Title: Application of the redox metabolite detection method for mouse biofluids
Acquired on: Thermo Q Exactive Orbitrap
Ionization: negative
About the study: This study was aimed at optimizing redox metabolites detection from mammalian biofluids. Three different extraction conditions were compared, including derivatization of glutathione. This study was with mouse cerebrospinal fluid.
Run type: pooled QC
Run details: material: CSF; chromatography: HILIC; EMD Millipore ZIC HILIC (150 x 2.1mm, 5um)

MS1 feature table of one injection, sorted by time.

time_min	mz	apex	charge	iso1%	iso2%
10.24	381.049	9.9e4	-	-	-
10.24	350.976	9.9e4	-	-	-
10.24	321.985	9.7e4	-	-	-
10.24	276.988	9.4e4	-	-	-
10.24	204.999	8.8e4	-	-	-
10.24	364.992	8.2e4	-	-	-
10.24	353.054	7.1e4	-	-	-
10.24	146.018	6.9e4	-	-	-
10.24	416.947	5.4e4	-	-	-
10.24	114.020	4.9e4	-	-	-
10.24	231.000	4.9e4	-	-	-
10.24	184.977	4.6e4	-	-	-
10.24	90.010	3.9e4	-	-	-
10.24	111.020	3.8e4	-	-	-
10.24	275.014	3.8e4	-	-	-
10.26	605.004	4.5e4	-	-	-
10.26	305.052	3.9e4	-	-	-
10.28	207.015	6.7e5	-	-	-
10.28	75.009	4.8e5	-	-	-
10.28	152.981	3.8e5	-	-	-
10.28	407.028	3.1e5	-	-	-
10.28	294.994	1.5e5	-	-	-
10.28	102.028	7.0e4	-	-	-
10.28	399.042	7.0e4	-	-	-
10.28	92.022	5.7e4	-	-	-
10.30	421.024	5.5e4	-	-	-
10.31	191.029	9.9e4	-	-	-
10.31	116.983	8.7e4	-	-	-
10.31	205.161	7.8e4	-	-	-
10.31	200.020	4.9e4	-	-	-
10.31	118.999	4.6e4	-	-	-
10.35	263.089	1.3e5	1	12	-
10.35	377.017	1.1e5	1	17	-
10.35	390.982	8.5e4	1	15	-
10.37	335.074	1.5e5	-	-	-
10.37	395.028	4.2e4	-	-	-
10.39	177.004	1.4e5	-	-	-
10.39	141.093	4.3e4	-	-	-
10.39	262.153	3.7e4	-	-	-
10.42	257.982	3.7e5	1	13	10
10.42	375.038	3.7e5	-	-	-
10.42	103.004	2.4e5	-	-	-
10.42	247.031	1.2e5	-	-	-
10.42	570.998	1.2e5	-	-	-
10.42	393.049	1.2e5	-	-	-
10.42	192.973	9.5e4	-	-	-
10.42	374.042	9.1e4	-	-	-
10.42	361.023	8.2e4	-	-	-
10.42	155.000	7.2e4	-	-	-
10.42	260.993	6.9e4	-	-	-
10.42	308.981	6.0e4	-	-	-
10.42	349.042	5.9e4	-	-	-
10.42	394.939	5.9e4	-	-	-
10.42	332.062	5.8e4	-	-	-
10.42	350.976	4.7e4	-	-	-
10.42	276.988	4.0e4	-	-	-
10.42	428.934	3.8e4	-	-	-
10.42	416.947	3.8e4	-	-	-
10.46	252.994	7.1e4	-	-	-
10.46	275.125	5.3e4	-	-	-
10.46	391.014	3.8e4	-	-	-
10.49	86.025	6.1e4	-	-	-
10.49	254.016	5.4e4	-	-	-
10.53	101.025	4.2e5	-	-	-
10.53	380.048	1.1e5	-	-	-
10.53	130.015	6.1e4	-	-	-
10.53	294.084	4.4e4	-	-	-
10.57	306.986	6.1e5	1	14	-
10.57	257.982	3.1e5	1	15	28
10.57	128.035	3.0e5	-	-	-
10.57	351.058	2.2e5	-	-	-
10.57	182.010	2.2e5	-	-	-
10.57	426.939	1.5e5	-	-	-
10.57	295.886	1.5e5	-	-	-
10.57	175.033	1.4e5	-	-	-
10.57	198.986	1.3e5	-	-	-
10.57	359.044	1.1e5	-	-	-
10.57	571.000	1.1e5	1	36	-
10.57	297.883	1.0e5	-	-	-
10.57	375.039	9.8e4	-	-	-
10.57	278.999	6.4e4	-	-	-
10.57	206.031	5.8e4	-	-	-
10.57	228.932	4.7e4	-	-	-
10.57	140.978	4.6e4	-	-	-
10.57	366.069	4.6e4	-	-	-
10.57	111.000	4.3e4	-	-	-
10.57	197.996	3.7e4	-	-	-
10.60	156.943	8.8e4	-	-	-
10.60	122.968	5.9e4	-	-	-
10.60	162.960	5.9e4	-	-	-
10.60	222.915	5.9e4	-	-	-
10.60	201.003	4.1e4	-	-	-
10.60	193.036	3.8e4	-	-	-
10.64	188.940	6.1e4	-	-	-
10.64	174.013	4.6e4	-	-	-
10.68	365.037	1.9e5	-	-	-
10.68	273.073	9.1e4	-	-	-
10.68	217.036	4.9e4	-	-	-
10.68	459.906	4.0e4	-	-	-
10.70	345.058	5.9e4	-	-	-
10.71	96.970	2.8e5	-	-	-
10.71	146.994	5.1e4	-	-	-
10.73	407.009	4.2e4	-	-	-
10.75	75.009	3.3e5	-	-	-
10.75	261.949	1.5e5	-	-	-
10.75	348.956	4.8e4	-	-	-
10.75	127.077	4.0e4	-	-	-
10.77	306.985	6.0e5	1	13	9
10.77	391.033	4.7e5	1	13	-
10.77	390.037	1.2e5	-	-	-
10.77	570.998	1.2e5	-	-	-
10.77	426.937	1.1e5	1	20	18
10.77	259.985	7.5e4	-	-	-
10.77	406.032	6.9e4	-	-	-
10.77	260.993	6.3e4	-	-	-
10.79	393.013	5.4e5	1	11	6
10.79	407.028	3.5e5	1	16	4
10.79	135.024	2.5e5	-	-	-
10.79	257.982	2.4e5	-	-	-
10.79	392.016	1.2e5	-	-	-
10.79	602.988	1.2e5	-	-	-
10.79	425.039	1.1e5	1	36	-
10.79	110.025	1.1e5	-	-	-
10.79	579.964	1.0e5	-	-	-
10.79	135.022	7.7e4	-	-	-
10.79	326.974	7.5e4	-	-	-
10.79	244.962	6.5e4	-	-	-
10.79	161.046	6.3e4	-	-	-
10.82	474.965	1.1e5	-	-	-
10.82	100.041	1.1e5	-	-	-
10.82	84.009	9.2e4	-	-	-
10.82	169.088	5.2e4	-	-	-
10.82	262.972	5.0e4	-	-	-
10.82	78.959	4.3e4	-	-	-
10.82	135.072	4.0e4	-	-	-
10.86	228.997	6.6e5	-	-	-
10.86	179.056	6.4e5	1	6	-
10.86	89.025	4.5e5	-	-	-
10.86	115.077	4.3e5	-	-	-
10.86	135.035	2.8e5	-	-	-
10.86	135.034	2.0e5	-	-	-
10.86	456.993	2.0e5	-	-	-
10.86	452.983	1.5e5	1	21	8
10.86	171.103	1.5e5	-	-	-
10.86	96.977	1.1e5	-	-	-
10.86	710.992	7.7e4	-	-	-
10.86	72.993	6.5e4	-	-	-
10.86	704.975	6.0e4	-	-	-
10.86	135.039	5.5e4	-	-	-
10.86	439.024	5.4e4	-	-	-
10.86	171.067	5.3e4	-	-	-
10.86	326.962	4.2e4	-	-	-
10.86	170.029	4.2e4	-	-	-
10.86	445.005	4.1e4	-	-	-
10.86	168.013	3.7e4	-	-	-
10.90	415.037	2.7e5	1	18	-
10.90	689.011	8.2e4	1	24	-
10.90	423.053	7.7e4	-	-	-
10.90	309.992	5.6e4	-	-	-
10.92	257.982	3.2e5	1	13	28
10.92	351.038	2.5e5	1	12	-
10.92	602.988	2.3e5	1	24	-
10.92	390.037	2.0e5	-	-	-
10.92	426.938	1.4e5	-	-	-
10.92	260.993	7.7e4	-	-	-
10.92	350.042	7.2e4	-	-	-
10.92	379.033	7.1e4	-	-	-
10.92	279.053	5.4e4	-	-	-
10.92	350.976	4.3e4	-	-	-
10.92	624.973	4.2e4	-	-	-
10.92	276.988	3.8e4	-	-	-
10.93	459.001	6.0e5	1	15	-
10.93	578.961	4.2e5	-	-	-
10.93	135.025	2.4e5	-	-	-
10.93	368.009	2.2e5	1	12	-
10.93	310.989	2.1e5	-	-	-
10.93	88.988	2.0e5	-	-	-
10.93	480.983	1.8e5	-	-	-
10.93	438.023	1.6e5	-	-	-
10.93	363.069	1.5e5	-	-	-
10.93	332.063	1.5e5	1	15	-
10.93	228.985	8.6e4	-	-	-
10.93	207.005	7.0e4	-	-	-
10.93	580.957	6.3e4	1	26	-
10.93	473.170	5.0e4	-	-	-
10.93	230.000	4.9e4	-	-	-
10.93	288.976	4.6e4	-	-	-
10.93	667.025	4.2e4	-	-	-
10.93	457.996	4.2e4	-	-	-
10.97	157.012	3.7e5	-	-	-
10.97	365.085	1.2e5	-	-	-
10.97	235.171	9.4e4	1	21	-
10.97	185.155	7.5e4	-	-	-
10.97	134.048	5.2e4	-	-	-
10.97	116.035	4.8e4	-	-	-
10.97	291.084	4.0e4	-	-	-
10.97	682.993	3.9e4	-	-	-
10.97	111.045	3.8e4	-	-	-
10.99	239.004	6.7e4	-	-	-
11.01	176.020	2.0e5	-	-	-
11.01	104.035	1.7e5	-	-	-
11.01	96.978	9.6e4	-	-	-
11.04	546.987	1.0e5	1	25	-
11.04	261.967	7.7e4	-	-	-
11.04	390.037	6.9e4	-	-	-
11.04	388.967	5.5e4	-	-	-
11.04	197.977	3.9e4	-	-	-
11.12	206.989	1.2e5	-	-	-
11.12	372.004	1.1e5	-	-	-
11.12	135.037	9.6e4	-	-	-
11.12	284.954	6.0e4	-	-	-
11.12	365.036	5.7e4	-	-	-
11.12	250.979	5.4e4	-	-	-
11.12	387.017	4.9e4	-	-	-
11.12	185.119	4.6e4	-	-	-
11.15	101.024	2.3e5	-	-	-
11.15	396.971	6.7e4	-	-	-
11.15	570.999	6.6e4	1	47	-
11.15	268.977	4.4e4	-	-	-
11.15	385.063	3.8e4	-	-	-
11.15	392.037	3.7e4	-	-	-
11.19	96.978	9.2e4	-	-	-
11.19	116.983	5.9e4	-	-	-
11.22	135.026	1.3e5	-	-	-
11.22	135.035	7.4e4	-	-	-
11.22	290.971	6.5e4	-	-	-
11.22	185.083	4.5e4	-	-	-
11.22	150.002	4.2e4	-	-	-
11.26	118.999	5.3e5	1	3	-
11.28	367.052	1.8e5	1	14	-
11.30	157.124	6.7e5	-	-	-
11.30	121.030	3.6e5	-	-	-
11.30	149.010	4.6e4	-	-	-
11.41	145.014	2.4e5	-	-	-
11.41	458.903	2.0e5	-	-	-
11.41	90.971	1.8e5	-	-	-
11.41	188.940	8.7e4	-	-	-
11.41	228.932	7.2e4	-	-	-
11.41	351.057	6.6e4	-	-	-
11.43	380.048	6.6e4	1	21	-
11.44	254.016	6.8e4	-	-	-
11.44	251.016	4.2e4	-	-	-
11.44	127.999	4.1e4	-	-	-
11.44	180.958	3.9e4	-	-	-
11.48	154.015	1.4e5	-	-	-
11.48	122.968	8.1e4	-	-	-
11.48	96.978	7.6e4	-	-	-
11.52	135.971	5.5e5	-	-	-
11.52	110.970	5.2e4	-	-	-
11.52	150.963	4.1e4	-	-	-
11.63	128.997	1.9e5	-	-	-
11.63	265.021	1.7e5	1	12	-
11.63	150.963	1.3e5	-	-	-
11.63	216.935	8.7e4	-	-	-
11.63	362.085	8.1e4	1	14	-
11.63	144.946	7.3e4	-	-	-
11.63	198.956	7.1e4	-	-	-
11.63	345.059	5.1e4	-	-	-
11.63	168.961	3.9e4	-	-	-
11.66	165.041	6.1e5	1	6	-
11.66	210.973	3.9e5	-	-	-
11.66	200.966	3.6e5	-	-	-
11.66	110.970	2.9e5	-	-	-
11.66	281.016	1.1e5	-	-	-
11.66	209.977	1.1e5	-	-	-
11.66	184.939	5.7e4	-	-	-
11.66	278.016	5.5e4	-	-	-
11.66	222.935	4.2e4	-	-	-
11.66	132.995	4.2e4	-	-	-
11.66	238.913	3.7e4	-	-	-
11.66	256.927	3.7e4	-	-	-
11.68	366.928	1.1e5	1	26	-
11.68	582.981	8.7e4	1	31	21
11.68	254.982	5.6e4	-	-	-
11.70	220.940	2.7e5	-	-	-
11.70	270.940	2.1e5	-	-	-
11.70	287.954	1.8e5	-	-	-
11.70	115.040	1.1e5	-	-	-
11.70	289.949	8.8e4	-	-	-
11.70	128.968	7.9e4	-	-	-
11.70	244.930	6.9e4	-	-	-
11.70	148.955	6.1e4	-	-	-
11.70	269.943	5.7e4	-	-	-
11.70	290.947	5.7e4	-	-	-
11.70	364.053	4.3e4	-	-	-
11.70	185.969	3.9e4	-	-	-
11.74	96.960	3.4e5	-	-	-
11.74	201.052	1.2e5	-	-	-
11.76	348.917	5.8e4	-	-	-
11.77	165.020	2.3e5	-	-	-
11.77	204.999	1.5e5	-	-	-
11.77	80.965	1.2e5	-	-	-
11.77	208.938	6.9e4	-	-	-
11.81	154.015	4.0e5	-	-	-
11.81	118.942	3.7e5	-	-	-
11.81	121.030	3.3e5	-	-	-
11.81	89.025	3.2e5	-	-	-
11.81	171.140	3.0e5	-	-	-
11.81	101.061	1.6e5	-	-	-
11.81	617.156	1.4e5	1	20	10
11.81	145.015	1.2e5	-	-	-
11.81	145.051	6.8e4	-	-	-
11.81	390.983	5.5e4	-	-	-
11.83	313.005	1.5e5	-	-	-
11.84	257.982	1.3e5	-	-	-
11.84	99.009	1.1e5	-	-	-
11.84	88.005	1.1e5	-	-	-
11.84	426.938	7.9e4	-	-	-
11.84	308.073	7.6e4	-	-	-
11.84	396.972	7.6e4	-	-	-
11.84	207.015	6.6e4	-	-	-
11.84	116.983	6.2e4	-	-	-
11.84	307.989	4.4e4	-	-	-
11.84	332.063	4.2e4	-	-	-
11.84	219.015	4.0e4	-	-	-
11.86	571.000	7.1e4	-	-	-
11.86	238.892	5.7e4	-	-	-
11.88	186.005	3.4e5	-	-	-
11.88	216.910	2.7e5	-	-	-
11.88	100.986	1.6e5	-	-	-
11.88	158.935	1.6e5	-	-	-
11.88	142.015	1.2e5	-	-	-
11.88	216.016	1.2e5	-	-	-
11.88	367.053	1.0e5	1	12	-
11.88	295.886	7.1e4	-	-	-
11.88	98.956	7.0e4	-	-	-
11.88	124.017	6.8e4	-	-	-
11.88	166.055	6.5e4	-	-	-
11.88	351.058	5.9e4	-	-	-
11.88	194.928	5.3e4	-	-	-
11.88	123.009	5.1e4	-	-	-
11.88	297.883	4.9e4	-	-	-
11.88	312.008	4.2e4	-	-	-
11.88	362.037	4.2e4	-	-	-
11.90	336.860	4.2e4	-	-	-
11.92	173.010	4.0e5	1	8	-
11.92	152.918	7.0e4	-	-	-
11.92	365.037	6.8e4	1	18	-
11.92	260.874	5.7e4	-	-	-
11.92	503.982	5.6e4	-	-	-
11.92	192.911	5.1e4	-	-	-
11.92	258.882	4.9e4	-	-	-
11.92	220.147	4.5e4	-	-	-
11.92	372.972	4.0e4	-	-	-
11.92	136.940	3.9e4	-	-	-
11.94	224.907	8.9e4	-	-	-
11.95	111.009	2.3e5	-	-	-
11.95	101.061	1.5e5	-	-	-
11.95	199.991	8.1e4	-	-	-
11.95	135.046	5.3e4	-	-	-
11.99	143.109	6.8e5	-	-	-
11.99	135.972	6.6e5	1	3	-
11.99	306.986	4.6e5	1	12	8
11.99	115.077	3.5e5	-	-	-
11.99	257.982	2.2e5	-	-	-
11.99	115.041	1.4e5	-	-	-
11.99	571.000	8.7e4	-	-	-
11.99	259.985	6.0e4	-	-	-
11.99	362.086	5.7e4	-	-	-
11.99	351.059	4.3e4	-	-	-
11.99	332.064	4.2e4	-	-	-
11.99	187.099	4.2e4	-	-	-
11.99	260.993	4.0e4	-	-	-
12.03	213.983	2.5e5	-	-	-
12.03	90.972	1.9e5	-	-	-
12.06	171.140	3.0e5	-	-	-
12.06	152.989	2.0e5	-	-	-
12.06	128.998	1.8e5	-	-	-
12.06	108.004	1.1e5	-	-	-
12.10	197.996	2.4e5	-	-	-
12.10	128.036	2.1e5	-	-	-
12.10	156.944	1.6e5	-	-	-
12.10	101.025	1.5e5	-	-	-
12.10	93.002	4.2e4	-	-	-
12.14	197.979	2.9e5	-	-	-
12.14	458.906	2.7e5	1	16	48
12.14	106.997	2.6e5	-	-	-
12.14	123.999	1.9e5	-	-	-
12.14	286.921	1.7e5	-	-	-
12.14	151.995	1.3e5	-	-	-
12.14	155.993	8.5e4	-	-	-
12.17	172.959	2.9e5	-	-	-
12.17	219.971	1.0e5	-	-	-
12.17	122.992	9.7e4	-	-	-
12.17	173.959	3.7e4	-	-	-
12.21	108.005	1.3e5	-	-	-
12.21	383.990	1.1e5	-	-	-
12.21	197.974	8.9e4	-	-	-
12.21	197.977	7.0e4	-	-	-
12.21	166.056	6.7e4	-	-	-
12.21	382.970	5.5e4	-	-	-
12.25	257.985	3.7e5	-	-	-
12.25	121.031	3.2e5	-	-	-
12.25	145.016	3.2e5	-	-	-
12.25	152.991	2.4e5	-	-	-
12.25	87.009	2.3e5	-	-	-
12.25	105.021	1.5e5	-	-	-
12.25	571.005	1.4e5	-	-	-
12.25	367.057	1.3e5	-	-	-
12.25	426.943	1.2e5	-	-	-
